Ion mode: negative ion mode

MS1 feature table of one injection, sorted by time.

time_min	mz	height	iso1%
17.40	953.771	4.2e1	-
17.40	1158.823	3.9e1	-
17.40	529.431	2.7e1	-
17.40	713.496	2.5e1	-
17.40	1005.760	2.4e1	-
17.40	763.566	1.9e1	-
17.41	1101.824	6.7e1	82
17.41	1077.789	3.3e1	-
17.41	1139.819	3.3e1	-
17.41	964.773	3.2e1	-
17.41	1115.833	3.2e1	-
17.41	1021.754	3.1e1	-
17.41	1325.997	2.3e1	-
17.41	1076.799	1.6e1	-
17.42	903.694	4.2e1	-
17.42	1226.879	3.8e1	-
17.42	1310.921	2.7e1	-
17.42	945.698	2.4e1	-
17.42	1354.969	1.7e1	-
17.43	1049.779	5.6e1	-
17.43	929.690	4.7e1	-
17.43	1143.830	4.6e1	-
17.43	1131.843	4.3e1	-
17.43	199.856	4.1e1	-
17.43	1352.000	3.8e1	-
17.43	830.601	3.6e1	-
17.43	1085.796	2.8e1	-
17.43	1113.835	2.7e1	-
17.43	1015.793	2.5e1	-
17.44	1161.860	5.0e1	-
17.44	1240.895	3.6e1	81
17.44	1013.786	3.5e1	-
17.44	1051.764	2.2e1	-
17.44	1323.958	1.8e1	-
17.45	467.351	4.1e1	-
17.45	807.629	4.0e1	-
17.45	1037.780	2.6e1	-
17.45	899.660	2.4e1	-
17.45	169.878	1.8e1	-
17.45	452.342	6.9e1	-
17.45	1090.835	5.6e1	-
17.45	642.492	3.5e1	-
17.45	829.612	3.3e1	-
17.45	136.894	2.6e1	-
17.45	937.725	2.4e1	-
17.45	790.515	1.3e1	-
17.46	916.686	6.0e1	-
17.46	1225.890	5.2e1	62
17.46	1198.900	4.4e1	-
17.46	1123.860	4.2e1	-
17.46	985.796	4.1e1	-
17.46	1296.919	3.4e1	-
17.46	480.339	3.0e1	-
17.46	1009.808	2.3e1	-
17.46	1254.888	2.2e1	-
17.47	845.613	6.9e1	-
17.47	200.859	6.8e1	-
17.47	1239.903	4.1e1	-
17.47	453.334	2.5e1	-
17.47	1153.822	2.3e1	-
17.47	964.769	2.2e1	-
17.47	910.739	2.0e1	-
17.48	968.794	5.6e1	-
17.48	1210.873	4.0e1	-
17.48	1267.912	3.8e1	-
17.48	1109.841	3.4e1	-
17.48	1129.872	3.3e1	-
17.48	713.179	2.7e1	-
17.48	1138.845	2.7e1	-
17.48	913.709	2.5e1	-
17.48	1228.878	1.3e1	-
17.48	184.863	1.2e1	-
17.49	134.896	6.6e1	-
17.49	1181.833	2.8e1	-
17.49	797.439	2.4e1	-
17.49	1213.915	2.3e1	-
17.49	160.917	1.7e1	-
17.50	1141.848	5.3e1	-
17.50	707.455	4.7e1	-
17.50	1132.844	3.4e1	-
17.50	803.539	2.6e1	-
17.50	481.328	2.2e1	-
17.50	1161.876	5.2e1	-
17.50	1118.840	4.8e1	-
17.50	199.854	4.8e1	-
17.50	860.593	3.6e1	-
17.50	1309.925	2.9e1	-
17.51	1149.850	6.4e1	-
17.51	101.934	5.4e1	-
17.51	909.735	3.1e1	-
17.51	1014.766	2.3e1	-
17.51	1270.905	2.2e1	-
17.51	1078.769	2.1e1	-
17.51	832.586	1.4e1	-
17.52	1143.852	4.9e1	-
17.52	1180.848	4.5e1	-
17.52	1163.850	3.9e1	-
17.52	1295.919	3.8e1	-
17.52	1282.925	3.6e1	-
17.52	1268.914	2.6e1	-
17.52	874.680	2.1e1	-
17.52	1036.769	2.0e1	-
17.53	1223.865	2.7e1	-
17.53	964.787	2.6e1	-
17.54	1089.816	6.6e1	82
17.54	919.677	4.2e1	63
17.54	1339.010	3.4e1	-
17.54	861.613	2.6e1	-
17.54	1100.803	2.0e1	-
17.55	1077.765	4.4e1	-
17.55	1179.857	4.1e1	-
17.55	925.224	3.3e1	64
17.55	889.672	3.2e1	-
17.55	1145.854	3.1e1	-
17.55	996.783	3.0e1	-
17.55	1062.805	1.8e1	-
17.55	1366.006	1.7e1	-
17.56	699.504	6.3e1	-
17.56	452.341	6.1e1	-
17.56	806.628	5.6e1	-
17.56	1197.895	4.9e1	-
17.56	889.691	3.9e1	-
17.56	1337.970	3.7e1	-
17.56	847.610	3.1e1	-
17.56	1139.836	2.7e1	-
17.56	1152.868	2.5e1	-
17.56	438.342	2.1e1	-
17.56	1103.828	6.1e1	-
17.56	485.287	4.5e1	-
17.56	1224.891	2.9e1	-
17.56	833.649	2.1e1	-
17.56	1126.831	1.3e1	-
17.57	1138.829	2.1e1	-
17.57	1045.780	1.7e1	-
17.58	1089.837	6.2e1	-
17.58	999.792	5.0e1	-
17.58	1123.820	5.0e1	-
17.58	1129.845	3.6e1	-
17.58	1051.735	3.2e1	-
17.58	627.432	2.5e1	-
17.58	1167.818	2.3e1	-
17.59	125.933	2.9e1	-
17.59	1165.835	2.6e1	-
17.60	1065.729	5.9e1	-
17.60	207.870	4.4e1	-
17.60	982.793	4.3e1	-
17.60	132.931	3.6e1	-
17.60	221.866	3.4e1	-
17.60	325.186	2.8e1	-
17.60	713.195	2.6e1	-
17.60	1027.797	2.3e1	-
17.60	1339.972	1.9e1	-
17.61	1101.826	6.9e1	-
17.61	1108.868	6.6e1	-
17.61	993.786	5.7e1	-
17.61	130.935	5.6e1	-
17.61	123.904	5.2e1	-
17.61	212.836	4.2e1	-
17.61	1118.864	4.1e1	-
17.61	985.784	3.8e1	-
17.61	1075.769	2.0e1	-
17.61	325.191	1.8e1	-
17.61	1184.826	1.6e1	-
17.61	1164.901	1.5e1	-
17.61	144.926	4.6e1	-
17.61	212.840	4.5e1	-
17.61	216.831	2.5e1	-
17.61	1112.800	2.1e1	-
17.61	1023.804	1.7e1	-
17.61	102.934	1.6e1	-
17.62	770.426	3.6e1	-
17.62	1223.895	3.0e1	-
17.62	395.257	2.4e1	-
17.62	925.212	2.0e1	80
17.63	963.778	5.1e1	-
17.63	437.343	5.0e1	-
17.63	1011.791	4.4e1	-
17.63	1043.775	3.1e1	-
17.63	1310.944	1.8e1	-
17.63	1323.980	1.7e1	-
17.64	968.804	6.7e1	-
17.64	769.411	4.9e1	-
17.64	845.627	4.4e1	-
17.64	1283.948	3.3e1	-
17.64	1058.747	1.9e1	-
17.65	1149.857	6.2e1	-
17.65	997.793	4.9e1	96
17.65	1069.795	4.1e1	-
17.65	1177.832	3.4e1	-
17.65	1014.808	2.2e1	-
17.66	1145.851	3.6e1	-
17.66	712.513	2.0e1	-
17.67	902.680	6.9e1	-
17.67	860.588	3.6e1	-
17.67	1267.930	3.2e1	-
17.67	1130.872	2.9e1	-
17.67	759.462	2.6e1	-
17.67	1081.722	2.3e1	-
17.67	1191.885	2.2e1	-
17.67	438.340	1.7e1	-
17.67	1104.841	6.2e1	-
17.67	1117.862	6.2e1	-
17.67	687.517	5.7e1	-
17.67	993.775	5.1e1	-
17.67	1050.769	4.5e1	-
17.67	781.612	4.4e1	-
17.67	1198.942	4.1e1	-
17.67	1055.737	3.6e1	-
17.67	977.764	3.5e1	-
17.67	831.589	3.4e1	-
17.67	1086.828	2.6e1	-
17.67	799.601	1.9e1	-
17.68	713.512	5.6e1	-
17.68	985.795	4.4e1	-
17.68	199.854	3.9e1	-
17.68	1351.984	3.4e1	-
17.68	1176.882	2.7e1	-
17.68	760.611	2.4e1	-
17.69	1195.849	4.1e1	-
17.69	1130.848	3.3e1	-
17.69	1099.820	3.3e1	-
17.69	1080.751	3.3e1	-
17.69	714.502	2.5e1	-
17.70	1161.879	6.0e1	68
17.70	1049.766	5.1e1	-
17.70	999.818	4.7e1	-
17.70	1127.822	4.2e1	-
17.70	1145.864	3.8e1	-
17.70	983.763	3.4e1	-
17.70	1054.743	3.1e1	-
17.70	1015.748	2.5e1	-
17.70	833.625	2.4e1	-
17.70	1167.847	2.3e1	-
17.71	1117.840	5.7e1	-
17.71	1197.927	4.4e1	-
17.71	1211.871	4.2e1	-
17.71	903.697	4.1e1	-
17.71	994.799	4.1e1	-
17.71	1163.838	3.7e1	-
17.71	1281.939	3.5e1	-
17.71	1253.879	3.3e1	-
17.72	1035.758	3.6e1	-
17.72	205.866	2.7e1	-
17.72	1114.832	1.7e1	-
17.72	1089.836	6.5e1	80
17.72	1063.765	6.3e1	95
17.72	1211.888	5.5e1	-
17.72	899.665	4.3e1	-
17.72	1337.964	3.7e1	-
17.72	925.226	3.4e1	-
17.72	1324.924	1.9e1	-
17.72	1182.850	1.8e1	-
17.73	1066.722	5.4e1	-
17.73	815.528	4.9e1	-
17.73	1142.843	4.5e1	-
17.73	1296.933	3.4e1	-
17.73	1144.822	2.8e1	-
17.73	1235.816	2.3e1	-
17.73	712.548	2.0e1	-
17.73	160.918	1.8e1	-
17.73	1040.763	1.8e1	-
17.74	1136.865	5.8e1	-
17.74	859.586	5.7e1	-
17.74	1131.851	4.8e1	-
17.74	1281.911	4.4e1	-
17.74	1338.996	3.6e1	-
17.74	701.511	3.1e1	-
17.74	1012.805	2.9e1	-
17.74	125.929	2.6e1	-
17.75	1226.883	4.6e1	-
17.75	1034.779	4.4e1	-
17.75	1129.840	4.2e1	-
17.75	1239.901	3.6e1	82
17.75	788.441	2.4e1	-
17.75	1156.854	2.3e1	-
17.75	920.706	2.1e1	-
17.76	1089.814	6.9e1	75
17.76	1103.829	6.8e1	-
17.76	993.786	6.1e1	-
17.76	796.409	5.0e1	-
17.76	953.792	4.6e1	-
17.76	635.434	3.7e1	-
17.76	711.515	3.7e1	-
17.76	1160.842	2.7e1	-
17.76	735.505	2.7e1	-
17.76	760.602	2.6e1	-
17.76	1268.921	2.4e1	-
17.76	1311.959	2.2e1	-
17.77	655.497	6.1e1	-
17.77	485.279	5.2e1	-
17.77	134.899	4.5e1	-
17.77	1038.736	2.2e1	-
17.78	871.658	6.9e1	-
17.78	1141.850	4.8e1	-
17.78	1118.833	4.7e1	-
17.78	814.422	4.3e1	-
17.78	1295.930	3.7e1	-
17.78	943.699	2.5e1	-
17.79	200.861	6.1e1	-
17.79	1132.833	3.6e1	-
17.83	129.938	6.4e1	-
17.83	114.951	5.6e1	-
17.84	118.944	4.1e1	-
17.85	671.648	6.9e1	-
17.88	170.876	6.9e1	-
17.88	287.804	6.3e1	-
17.88	172.873	5.4e1	-
17.89	253.837	6.6e1	-
17.89	209.835	3.8e1	-
17.89	187.861	6.8e1	-
17.89	529.695	4.3e1	-
17.89	751.537	3.3e1	-
17.90	208.841	3.5e1	-
17.90	344.859	2.6e1	-
17.91	644.628	5.3e1	-
17.91	531.692	4.8e1	-
17.91	117.932	4.2e1	-
17.91	496.703	3.7e1	-
17.91	710.583	3.1e1	-
17.91	767.547	3.1e1	-
17.91	135.904	3.1e1	-
17.92	642.636	5.7e1	-
17.92	625.644	5.3e1	-
17.92	112.985	3.8e1	-
17.92	696.586	3.1e1	-
17.92	950.486	2.0e1	-
17.93	379.786	6.5e1	-
17.93	560.685	6.1e1	-
17.93	843.508	4.9e1	-
17.93	845.534	4.6e1	-
17.93	182.896	4.3e1	-
17.93	693.599	3.9e1	-
17.93	637.630	3.0e1	-
17.93	760.576	2.8e1	-
17.94	683.647	6.3e1	-
17.94	757.575	5.1e1	-
17.94	800.559	5.0e1	-
17.94	703.630	4.2e1	-
17.94	533.713	4.1e1	-
17.94	230.870	3.6e1	-
17.94	681.640	3.5e1	-
17.94	326.833	3.4e1	-
17.94	660.683	2.9e1	-
17.94	163.845	2.6e1	-
17.94	717.627	2.4e1	-
17.94	647.625	2.3e1	-
17.94	572.704	4.7e1	-
17.94	335.801	4.5e1	-
17.94	685.645	4.3e1	-
17.94	771.569	4.3e1	-
17.94	675.633	4.1e1	-
17.94	465.779	4.0e1	-
17.94	190.878	2.9e1	-
17.94	722.594	2.8e1	-
17.94	162.931	2.8e1	-
17.94	527.692	2.8e1	-
17.94	260.870	2.6e1	-
17.94	434.713	1.4e1	-
17.95	673.629	5.8e1	-
17.95	421.797	5.5e1	-
17.95	788.568	5.3e1	-
17.95	742.568	4.2e1	-
17.95	605.667	4.1e1	-
17.95	556.694	3.9e1	-
17.95	129.882	3.9e1	-
17.95	100.954	2.9e1	-
17.95	812.551	2.3e1	-
17.95	478.718	2.2e1	-
17.95	171.874	2.1e1	-
17.96	759.571	6.1e1	-
17.96	521.714	6.0e1	-
17.96	523.724	4.6e1	-
17.96	261.869	4.3e1	-
17.96	130.890	3.4e1	-
17.96	117.935	3.2e1	-
17.96	418.792	2.5e1	-
17.96	259.872	2.2e1	-
17.96	740.565	2.2e1	-
17.96	188.934	2.1e1	-
17.97	699.637	5.8e1	-
17.97	586.708	3.9e1	-
17.97	509.719	2.5e1	-
17.97	643.656	2.3e1	-
17.97	934.502	2.1e1	-
17.98	568.715	5.7e1	-
17.98	480.719	5.0e1	-
17.98	569.708	3.0e1	-
17.98	526.704	3.0e1	-
17.98	378.784	3.0e1	-
17.98	305.867	2.8e1	-
17.98	346.792	2.6e1	-
17.98	946.487	2.0e1	-
17.98	859.475	1.8e1	-
17.98	739.579	1.8e1	-
17.99	521.726	5.1e1	46
17.99	703.640	4.6e1	-
17.99	724.580	3.2e1	-
18.00	761.617	4.2e1	-
18.00	581.657	2.8e1	-
18.00	862.546	2.7e1	-
